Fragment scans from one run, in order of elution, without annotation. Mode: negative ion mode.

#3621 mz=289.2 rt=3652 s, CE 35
• 273.1 [2]
• 271.3 [100]
• 245.2 [6]

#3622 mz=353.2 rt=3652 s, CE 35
• 338.2 [2]
• 337.3 [14]
• 336.1 [4]
• 335.2 [100]
• 319.2 [5]
• 317.6 [4]
• 316.9 [4]
• 313.4 [2]
• 311.4 [5]
• 309.9 [3]
• 308.9 [2]
• 307.2 [7]
• 295.1 [4]
• 282.4 [2]
• 265.2 [2]
• 259.4 [4]
• 257.2 [5]
• 253.3 [5]
• 241.2 [3]
• 227.1 [4]
• 221.2 [2]
• 185.2 [3]
• 183.0 [4]
• 129.0 [6]

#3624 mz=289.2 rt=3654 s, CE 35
• 271.3 [100]
• 245.1 [3]
• 192.9 [2]

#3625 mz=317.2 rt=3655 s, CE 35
• 299.3 [100]
• 283.3 [2]
• 281.3 [7]
• 273.2 [6]
• 270.8 [2]
• 255.1 [2]

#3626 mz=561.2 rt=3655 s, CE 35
• 544.0 [31]
• 542.9 [100]
• 527.5 [12]
• 525.2 [9]
• 524.3 [34]
• 517.7 [29]
• 517.0 [47]
• 515.1 [45]
• 514.1 [32]
• 500.3 [17]
• 493.4 [28]
• 489.7 [11]
• 480.4 [14]
• 471.7 [19]
• 465.4 [15]
• 455.1 [18]
• 445.9 [33]
• 433.4 [11]
• 411.4 [36]
• 409.4 [28]
• 399.0 [8]
• 388.9 [23]
• 377.0 [13]
• 353.4 [10]
• 345.5 [26]
• 304.0 [11]
• 262.1 [8]
• 215.0 [10]

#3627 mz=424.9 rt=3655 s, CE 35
• 416.8 [16]
• 407.9 [7]
• 406.9 [100]
• 404.1 [6]
• 394.4 [5]
• 393.3 [21]
• 387.0 [3]
• 386.0 [4]
• 381.2 [15]
• 378.8 [9]
• 377.8 [3]
• 371.2 [3]
• 369.1 [4]
• 365.0 [14]
• 361.8 [13]
• 357.0 [8]
• 350.3 [16]
• 330.0 [4]
• 327.0 [5]
• 319.2 [6]
• 306.4 [6]
• 284.1 [5]
• 255.6 [4]
• 244.1 [6]
• 239.2 [5]
• 191.0 [9]
• 155.2 [3]

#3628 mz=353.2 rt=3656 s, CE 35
• 337.2 [20]
• 336.4 [4]
• 335.2 [100]
• 310.1 [3]
• 309.0 [6]
• 307.1 [4]
• 299.4 [3]
• 291.1 [2]
• 265.9 [2]
• 259.3 [9]
• 231.3 [2]
• 152.9 [2]

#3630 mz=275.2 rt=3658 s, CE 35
• 259.1 [3]
• 257.2 [100]
• 231.1 [3]

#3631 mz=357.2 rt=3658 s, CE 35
• 356.9 [5]
• 342.3 [3]
• 341.3 [8]
• 340.3 [4]
• 339.3 [100]
• 337.4 [3]
• 327.1 [2]
• 323.5 [2]
• 322.1 [2]
• 321.2 [5]
• 315.2 [2]
• 313.8 [3]
• 312.8 [5]
• 311.9 [5]
• 311.0 [24]
• 299.0 [3]
• 295.3 [4]
• 283.1 [4]
• 271.3 [4]
• 263.3 [3]
• 253.2 [4]
• 229.5 [2]
• 213.1 [7]
• 199.2 [4]
• 185.3 [3]
• 171.0 [3]

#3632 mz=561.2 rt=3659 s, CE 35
• 551.7 [40]
• 543.3 [100]
• 537.4 [8]
• 533.5 [6]
• 523.4 [15]
• 516.1 [12]
• 515.0 [96]
• 506.0 [16]
• 498.7 [26]
• 497.1 [8]
• 492.9 [22]
• 488.5 [4]
• 487.3 [18]
• 481.4 [4]
• 469.1 [18]
• 465.2 [24]
• 451.2 [9]
• 448.2 [12]
• 446.8 [35]
• 416.9 [4]
• 405.0 [9]
• 393.2 [20]
• 356.1 [30]
• 343.1 [4]
• 321.0 [4]
• 241.2 [7]
• 238.2 [19]

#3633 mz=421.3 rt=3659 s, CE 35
• 404.2 [20]
• 403.2 [87]
• 397.9 [20]
• 385.1 [34]
• 383.1 [16]
• 379.1 [12]
• 375.9 [23]
• 375.2 [94]
• 364.2 [16]
• 360.0 [5]
• 359.0 [31]
• 357.3 [100]
• 354.0 [16]
• 352.9 [6]
• 350.2 [12]
• 341.4 [9]
• 339.0 [15]
• 325.5 [16]
• 304.9 [21]
• 289.0 [11]
• 243.1 [19]
• 237.0 [18]
• 229.4 [25]
• 215.1 [14]
• 182.0 [28]

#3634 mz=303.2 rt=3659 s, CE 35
• 287.0 [3]
• 285.9 [4]
• 285.2 [100]
• 267.4 [2]
• 259.1 [3]
• 257.2 [3]

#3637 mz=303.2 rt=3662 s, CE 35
• 285.3 [100]
• 267.1 [2]
• 259.0 [6]
• 257.0 [4]
• 241.0 [3]

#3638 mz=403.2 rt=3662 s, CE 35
• 394.3 [17]
• 386.2 [12]
• 385.1 [100]
• 371.1 [4]
• 367.3 [13]
• 365.3 [12]
• 359.1 [64]
• 358.2 [8]
• 357.2 [71]
• 356.6 [20]
• 343.1 [12]
• 339.3 [36]
• 335.1 [10]
• 320.7 [12]
• 317.0 [8]
• 315.3 [14]
• 313.1 [5]
• 311.1 [6]
• 307.2 [62]
• 288.9 [31]
• 275.2 [12]
• 273.7 [11]
• 263.1 [13]
• 229.3 [6]
• 196.9 [5]
• 186.9 [5]
• 171.1 [11]
• 162.7 [4]

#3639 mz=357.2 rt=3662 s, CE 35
• 355.4 [2]
• 341.2 [40]
• 340.1 [8]
• 339.3 [100]
• 323.4 [7]
• 322.1 [4]
• 313.0 [11]
• 311.1 [50]
• 297.2 [6]
• 295.3 [8]
• 286.7 [3]
• 272.1 [2]
• 271.1 [4]
• 266.9 [2]
• 259.3 [3]
• 257.2 [4]
• 243.8 [4]
• 233.0 [3]
• 227.3 [3]
• 215.2 [3]
• 198.9 [8]
• 193.3 [2]
• 162.9 [2]
• 127.0 [2]

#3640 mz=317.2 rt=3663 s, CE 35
• 299.2 [100]
• 283.3 [6]
• 281.2 [12]
• 273.0 [5]

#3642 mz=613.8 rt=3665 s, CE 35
• 595.8 [10]
• 595.1 [46]
• 593.0 [21]
• 576.6 [21]
• 575.0 [20]
• 570.9 [20]
• 569.2 [6]
• 568.1 [37]
• 567.1 [34]
• 559.4 [29]
• 551.3 [26]
• 550.1 [25]
• 548.1 [15]
• 542.7 [10]
• 542.1 [20]
• 537.7 [100]
• 535.4 [26]
• 525.5 [21]
• 523.3 [14]
• 517.5 [29]
• 500.4 [10]
• 491.3 [11]
• 455.1 [10]
• 427.6 [14]
• 356.3 [16]
• 311.8 [14]
• 297.9 [9]

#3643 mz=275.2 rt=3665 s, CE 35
• 257.2 [100]

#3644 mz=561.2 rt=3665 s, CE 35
• 560.9 [12]
• 559.0 [18]
• 548.7 [27]
• 544.3 [16]
• 543.2 [100]
• 540.9 [9]
• 532.9 [8]
• 525.8 [5]
• 525.1 [10]
• 524.0 [8]
• 519.0 [5]
• 515.0 [66]
• 504.5 [17]
• 493.1 [16]
• 490.3 [11]
• 471.0 [6]
• 465.5 [62]
• 437.5 [11]
• 382.0 [24]
• 362.3 [14]
• 343.0 [5]
• 333.5 [5]
• 321.1 [26]
• 185.3 [12]

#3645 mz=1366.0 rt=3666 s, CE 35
• 1366.4 [100]

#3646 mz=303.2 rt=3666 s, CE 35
• 285.2 [100]
• 275.0 [4]
• 267.2 [3]
• 259.1 [6]
• 146.9 [3]

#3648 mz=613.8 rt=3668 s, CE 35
• 613.6 [4]
• 612.3 [22]
• 596.8 [30]
• 595.7 [100]
• 593.7 [19]
• 591.2 [4]
• 584.6 [28]
• 583.9 [7]
• 581.2 [77]
• 579.7 [5]
• 570.1 [16]
• 569.5 [37]
• 568.3 [21]
• 567.3 [76]
• 556.1 [31]
• 553.4 [10]
• 543.4 [6]
• 527.8 [8]
• 524.5 [21]
• 517.4 [35]
• 515.2 [12]
• 469.3 [5]
• 417.3 [10]
• 361.2 [8]
• 279.5 [10]
• 246.1 [6]
• 234.8 [16]
• 214.8 [54]

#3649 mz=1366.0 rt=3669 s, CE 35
• 1348.0 [100]
• 804.2 [97]

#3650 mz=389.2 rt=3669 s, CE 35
• 372.3 [6]
• 371.1 [100]
• 361.0 [11]
• 355.2 [5]
• 353.2 [24]
• 346.9 [4]
• 346.0 [7]
• 345.2 [5]
• 343.1 [39]
• 329.4 [4]
• 327.4 [15]
• 321.0 [4]
• 317.3 [3]
• 315.1 [5]
• 311.4 [5]
• 303.4 [6]
• 296.1 [3]
• 293.1 [18]
• 289.3 [3]
• 286.8 [8]
• 275.0 [23]
• 261.1 [10]
• 259.2 [13]
• 241.1 [4]
• 233.3 [6]
• 219.2 [6]
• 183.0 [6]
• 173.2 [4]

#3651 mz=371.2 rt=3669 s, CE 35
• 355.3 [7]
• 353.3 [100]
• 339.1 [4]
• 337.4 [5]
• 335.8 [2]
• 335.1 [9]
• 327.3 [7]
• 325.5 [6]
• 312.2 [7]
• 311.3 [4]
• 309.5 [4]
• 303.6 [4]
• 299.3 [4]
• 285.2 [2]
• 275.2 [2]
• 259.4 [2]
• 241.1 [2]

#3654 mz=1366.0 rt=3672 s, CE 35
• 1317.8 [100]

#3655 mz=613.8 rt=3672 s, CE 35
• 609.7 [15]
• 605.2 [74]
• 596.2 [59]
• 595.4 [100]
• 594.8 [35]
• 590.6 [13]
• 577.9 [22]
• 577.0 [36]
• 569.1 [15]
• 568.0 [81]
• 567.2 [15]
• 556.4 [41]
• 550.2 [21]
• 538.2 [21]
• 529.2 [17]
• 517.2 [33]
• 499.3 [30]
• 491.3 [32]
• 478.4 [40]
• 456.1 [29]
• 455.1 [11]
• 425.2 [12]
• 416.3 [10]
• 268.9 [79]

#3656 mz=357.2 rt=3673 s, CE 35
• 341.4 [11]
• 340.2 [2]
• 339.3 [100]
• 330.6 [2]
• 328.9 [2]
• 323.4 [6]
• 322.0 [5]
• 321.2 [5]
• 315.3 [6]
• 313.0 [6]
• 311.9 [3]
• 311.1 [34]
• 309.0 [6]
• 297.1 [3]
• 284.9 [5]
• 283.3 [3]
• 271.5 [3]
• 269.1 [8]
• 257.2 [5]
• 243.1 [8]
• 241.2 [3]
• 229.1 [4]
• 215.0 [4]
• 193.2 [2]
• 185.1 [3]
• 143.0 [2]

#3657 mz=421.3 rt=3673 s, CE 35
• 404.3 [19]
• 402.9 [30]
• 392.7 [28]
• 386.2 [32]
• 385.2 [100]
• 377.2 [18]
• 376.0 [8]
• 375.1 [71]
• 365.9 [11]
• 362.2 [20]
• 360.1 [13]
• 359.5 [19]
• 357.5 [29]
• 353.2 [11]
• 341.3 [45]
• 335.0 [49]
• 333.0 [19]
• 325.3 [50]
• 322.9 [30]
• 322.1 [36]
• 321.0 [19]
• 311.9 [13]
• 273.2 [25]
• 263.5 [11]
• 259.2 [22]
• 228.7 [12]
• 214.2 [18]
• 147.0 [22]

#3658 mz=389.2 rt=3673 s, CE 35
• 373.2 [3]
• 372.5 [16]
• 371.2 [100]
• 354.3 [4]
• 353.2 [21]
• 351.9 [5]
• 347.3 [6]
• 345.4 [6]
• 343.1 [39]
• 339.3 [5]
• 332.2 [6]
• 329.1 [5]
• 321.9 [3]
• 315.0 [5]
• 311.6 [9]
• 303.4 [6]
• 301.2 [5]
• 299.6 [6]
• 294.2 [5]
• 293.1 [11]
• 289.2 [12]
• 275.2 [7]
• 273.0 [6]
• 252.9 [7]
• 247.2 [6]
• 245.2 [5]
• 190.9 [4]
• 172.7 [8]

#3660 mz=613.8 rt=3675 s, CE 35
• 614.1 [32]
• 604.7 [91]
• 595.9 [42]
• 595.2 [45]
• 591.4 [23]
• 576.6 [34]
• 568.2 [62]
• 567.0 [37]
• 566.2 [15]
• 561.2 [100]
• 555.9 [28]
• 552.0 [14]
• 545.9 [26]
• 544.7 [12]
• 529.3 [16]
• 497.2 [14]
• 478.0 [58]
• 471.1 [21]
• 463.3 [14]
• 459.1 [15]
• 455.3 [25]
• 452.5 [39]
• 402.1 [42]
• 359.6 [66]
• 357.1 [16]
• 325.3 [27]
• 311.3 [24]
• 301.6 [73]

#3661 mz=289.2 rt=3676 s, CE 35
• 271.2 [100]
• 245.1 [3]

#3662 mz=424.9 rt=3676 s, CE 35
• 425.0 [24]
• 415.4 [100]
• 408.1 [19]
• 407.5 [48]
• 406.8 [95]
• 406.1 [41]
• 402.4 [37]
• 398.0 [30]
• 390.5 [32]
• 389.1 [52]
• 386.1 [48]
• 381.4 [56]
• 377.5 [27]
• 366.3 [19]
• 363.2 [51]
• 362.4 [30]
• 352.4 [26]
• 345.2 [34]
• 328.7 [19]
• 312.3 [16]
• 307.4 [46]
• 297.0 [23]
• 285.8 [59]
• 268.9 [57]
• 239.1 [18]
• 235.0 [76]
• 209.2 [30]
• 175.1 [32]

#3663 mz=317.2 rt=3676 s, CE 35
• 299.2 [100]
• 283.3 [4]
• 281.2 [12]
• 271.1 [3]
• 255.3 [2]

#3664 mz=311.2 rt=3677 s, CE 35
• 311.3 [16]
• 295.4 [8]
• 294.0 [5]
• 293.0 [100]
• 269.3 [2]
• 267.1 [18]
• 265.2 [5]
• 263.0 [6]
• 247.3 [8]
• 243.1 [4]
• 226.1 [2]
• 223.4 [5]
• 221.1 [2]
• 211.1 [3]
• 199.2 [2]
• 198.2 [2]
• 197.2 [4]
• 194.9 [2]
• 184.1 [7]
• 183.0 [50]
• 181.8 [4]

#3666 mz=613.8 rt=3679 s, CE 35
• 613.6 [10]
• 599.3 [9]
• 596.8 [19]
• 595.9 [100]
• 587.1 [8]
• 577.7 [18]
• 573.8 [23]
• 570.0 [8]
• 568.1 [10]
• 566.8 [68]
• 547.4 [36]
• 537.4 [18]
• 534.1 [28]
• 532.9 [27]
• 524.7 [38]
• 518.5 [24]
• 517.8 [11]
• 516.4 [29]
• 499.4 [7]
• 465.1 [14]
• 442.5 [6]
• 434.9 [12]
• 427.4 [8]
• 412.2 [14]
• 391.5 [13]
• 384.8 [20]
• 363.4 [23]
• 286.3 [58]

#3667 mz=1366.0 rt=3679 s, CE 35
• 1346.0 [100]
• 1264.0 [34]
• 1206.5 [46]

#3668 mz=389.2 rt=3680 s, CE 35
• 373.4 [19]
• 372.2 [30]
• 371.2 [100]
• 361.4 [6]
• 353.4 [33]
• 351.2 [3]
• 347.1 [9]
• 345.2 [27]
• 343.2 [29]
• 339.2 [6]
• 329.2 [9]
• 317.3 [4]
• 315.3 [10]
• 309.3 [5]
• 293.1 [44]
• 291.2 [8]
• 288.9 [14]
• 275.3 [5]
• 261.3 [20]
• 247.5 [4]
• 227.1 [4]
• 211.0 [5]
• 189.4 [5]
• 186.9 [13]
• 177.2 [8]
• 171.1 [4]
• 157.3 [7]
• 113.0 [6]

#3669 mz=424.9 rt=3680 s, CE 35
• 418.0 [6]
• 416.3 [48]
• 408.1 [20]
• 407.4 [15]
• 406.4 [100]
• 400.8 [9]
• 398.5 [7]
• 388.7 [10]
• 386.0 [22]
• 381.0 [67]
• 379.2 [10]
• 378.4 [18]
• 369.4 [11]
• 364.1 [8]
• 361.4 [7]
• 358.4 [16]
• 353.4 [25]
• 339.3 [10]
• 335.0 [16]
• 332.2 [12]
• 329.1 [11]
• 327.7 [13]
• 321.5 [13]
• 307.2 [13]
• 285.1 [14]
• 251.1 [4]
• 222.9 [12]
• 203.9 [5]

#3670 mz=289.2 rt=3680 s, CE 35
• 273.3 [2]
• 271.2 [100]
• 256.9 [3]

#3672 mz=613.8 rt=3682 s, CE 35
• 604.8 [19]
• 598.4 [9]
• 596.1 [41]
• 595.1 [100]
• 577.8 [21]
• 571.4 [10]
• 569.8 [11]
• 569.2 [12]
• 568.1 [18]
• 567.2 [51]
• 558.6 [26]
• 556.3 [7]
• 552.5 [16]
• 529.0 [14]
• 517.4 [19]
• 505.0 [8]
• 485.6 [11]
• 481.4 [7]
• 471.3 [7]
• 470.2 [8]
• 468.9 [7]
• 456.1 [12]
• 431.6 [7]
• 421.5 [5]
• 339.2 [14]
• 304.8 [21]
• 287.0 [7]
• 235.0 [16]

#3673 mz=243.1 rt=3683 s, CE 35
• 227.2 [69]
• 226.0 [12]
• 225.2 [100]
• 215.2 [18]
• 207.1 [17]
• 199.1 [67]
• 198.0 [2]
• 197.1 [10]
• 183.1 [29]
• 175.0 [7]
• 141.1 [2]
• 129.2 [4]
• 93.0 [15]
• 76.9 [2]
• 74.9 [12]

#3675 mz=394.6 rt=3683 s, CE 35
• 380.2 [36]
• 377.0 [88]
• 376.2 [100]
• 372.8 [50]
• 367.0 [6]
• 365.9 [17]
• 359.3 [13]
• 357.4 [19]
• 350.9 [10]
• 350.0 [8]
• 348.9 [44]
• 348.0 [14]
• 339.0 [8]
• 331.1 [28]
• 326.9 [8]
• 325.9 [12]
• 324.1 [20]
• 321.0 [19]
• 307.0 [8]
• 303.2 [15]
• 301.2 [13]
• 295.0 [13]
• 291.1 [81]
• 247.8 [12]
• 212.7 [38]

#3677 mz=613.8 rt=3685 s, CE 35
• 613.8 [24]
• 596.1 [34]
• 594.2 [8]
• 579.5 [26]
• 577.1 [14]
• 576.1 [16]
• 574.8 [22]
• 568.4 [22]
• 567.0 [100]
• 559.5 [6]
• 549.8 [8]
• 546.0 [13]
• 542.4 [15]
• 526.1 [26]
• 523.0 [24]
• 512.1 [16]
• 507.3 [24]
• 497.7 [45]
• 455.3 [20]
• 438.6 [16]
• 418.3 [43]
• 339.3 [21]
• 311.7 [19]
• 290.2 [14]
• 263.0 [19]
• 183.1 [24]

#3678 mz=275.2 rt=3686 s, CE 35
• 259.2 [6]
• 257.2 [100]
• 231.2 [3]

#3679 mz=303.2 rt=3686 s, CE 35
• 287.3 [2]
• 285.2 [100]
• 269.2 [3]
• 267.2 [3]
• 259.1 [4]
• 257.1 [4]
• 223.4 [3]
• 147.0 [3]

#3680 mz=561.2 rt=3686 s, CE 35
• 544.0 [21]
• 542.9 [70]
• 542.0 [24]
• 538.8 [27]
• 523.3 [40]
• 522.0 [18]
• 519.5 [14]
• 517.6 [38]
• 515.1 [100]
• 513.7 [21]
• 507.0 [14]
• 497.0 [23]
• 477.0 [21]
• 476.2 [40]
• 465.5 [59]
• 464.5 [21]
• 462.7 [32]
• 459.0 [42]
• 445.2 [36]
• 443.1 [68]
• 415.2 [25]
• 398.0 [25]
• 371.1 [25]
• 285.2 [20]
• 261.9 [30]
• 246.0 [24]
• 215.5 [11]

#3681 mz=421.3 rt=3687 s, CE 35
• 412.2 [14]
• 405.2 [9]
• 403.2 [59]
• 401.2 [9]
• 386.2 [11]
• 383.4 [7]
• 377.6 [51]
• 375.0 [67]
• 361.4 [38]
• 357.4 [100]
• 354.2 [16]
• 346.9 [29]
• 343.2 [14]
• 341.6 [12]
• 339.3 [30]
• 333.1 [44]
• 324.3 [10]
• 323.0 [12]
• 322.1 [15]
• 312.9 [9]
• 307.0 [16]
• 306.2 [9]
• 303.3 [18]
• 291.1 [9]
• 285.2 [19]
• 283.2 [12]
• 239.5 [10]
• 191.0 [17]

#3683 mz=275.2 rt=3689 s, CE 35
• 259.2 [3]
• 257.2 [100]
• 231.1 [2]

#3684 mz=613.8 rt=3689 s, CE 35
• 604.6 [20]
• 596.9 [14]
• 596.2 [62]
• 595.3 [84]
• 594.5 [36]
• 593.6 [10]
• 578.0 [25]
• 577.3 [26]
• 570.3 [27]
• 569.1 [13]
• 568.0 [40]
• 567.0 [100]
• 553.3 [14]
• 549.0 [15]
• 542.4 [8]
• 529.8 [18]
• 527.8 [18]
• 526.1 [21]
• 523.8 [8]
• 517.4 [33]
• 486.0 [18]
• 479.6 [25]
• 469.0 [17]
• 437.1 [8]
• 413.8 [20]
• 366.9 [28]
• 310.9 [11]
• 191.2 [13]

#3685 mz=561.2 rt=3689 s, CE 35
• 543.8 [100]
• 543.0 [35]
• 541.3 [8]
• 533.4 [20]
• 525.5 [31]
• 517.4 [10]
• 515.0 [71]
• 512.8 [9]
• 492.7 [11]
• 483.4 [21]
• 481.4 [8]
• 473.3 [8]
• 469.4 [7]
• 464.6 [5]
• 457.5 [15]
• 453.2 [8]
• 448.3 [12]
• 432.6 [6]
• 427.6 [19]
• 410.2 [9]
• 389.3 [8]
• 383.3 [20]
• 381.2 [7]
• 356.8 [21]
• 316.9 [93]
• 290.9 [18]
• 262.1 [4]
• 205.1 [10]

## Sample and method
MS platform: LTQ-FT (Thermo Fisher Scientific)
This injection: blank injection
Data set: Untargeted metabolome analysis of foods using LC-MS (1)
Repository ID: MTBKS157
